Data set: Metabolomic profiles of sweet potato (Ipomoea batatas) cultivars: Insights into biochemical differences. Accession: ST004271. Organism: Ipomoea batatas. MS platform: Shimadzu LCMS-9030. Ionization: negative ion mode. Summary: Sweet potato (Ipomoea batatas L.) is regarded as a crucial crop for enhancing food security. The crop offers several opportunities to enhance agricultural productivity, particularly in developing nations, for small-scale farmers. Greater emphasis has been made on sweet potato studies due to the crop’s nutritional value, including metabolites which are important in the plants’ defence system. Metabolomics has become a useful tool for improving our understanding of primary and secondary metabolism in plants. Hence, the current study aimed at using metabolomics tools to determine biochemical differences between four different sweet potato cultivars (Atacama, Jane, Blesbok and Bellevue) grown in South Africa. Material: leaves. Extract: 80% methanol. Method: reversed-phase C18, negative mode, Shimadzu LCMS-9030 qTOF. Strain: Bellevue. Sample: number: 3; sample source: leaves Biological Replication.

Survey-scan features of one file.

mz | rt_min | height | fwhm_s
325.049 | 2.02 | 3.0e3 | 11
405.060 | 2.02 | 2.5e3 | 13
504.145 | 2.04 | 2.2e3 | 24
357.060 | 2.04 | 2.5e3 | 11
327.046 | 2.04 | 1.2e3 | 10
339.130 | 2.07 | 1.6e3 | 9
407.058 | 2.12 | 1.6e3 | 15
329.088 | 2.13 | 2.3e3 | 11
495.115 | 2.13 | 1.9e3 | 19
379.070 | 2.14 | 9.7e2 | 1
375.070 | 2.15 | 2.4e3 | 14
377.065 | 2.15 | 1.3e3 | 9
177.019 | 2.15 | 1.2e3 | 11
369.182 | 2.18 | 1.5e3 | 19
709.166 | 2.18 | 1.5e3 | 4
421.076 | 2.21 | 1.1e3 | 11
403.161 | 2.22 | 1.8e3 | 17
727.196 | 2.22 | 3.9e3 | 24
179.035 | 2.23 | 1.1e3 | 2
493.100 | 2.24 | 1.7e3 | 15
353.202 | 2.24 | 2.3e3 | 4
355.094 | 2.25 | 1.8e3 | 11
728.199 | 2.25 | 1.6e3 | 12
745.161 | 2.25 | 1.1e3 | 8
467.056 | 2.27 | 1.6e3 | 17
707.185 | 2.28 | 3.5e3 | 21
723.180 | 2.28 | 2.1e3 | 10
307.026 | 2.29 | 1.7e3 | 13
711.180 | 2.29 | 9.8e2 | 7
603.158 | 2.30 | 9.4e2 | 5
677.117 | 2.30 | 1.5e3 | 9
391.065 | 2.31 | 2.8e3 | 20
371.089 | 2.31 | 2.4e3 | 20
429.040 | 2.31 | 9.2e2 | 20
438.074 | 2.32 | 1.8e3 | 19
708.187 | 2.32 | 1.3e3 | 14
655.135 | 2.32 | 2.5e3 | 9
353.193 | 2.33 | 9.8e2 | 1
761.156 | 2.33 | 2.2e3 | 10
427.042 | 2.33 | 1.9e3 | 21
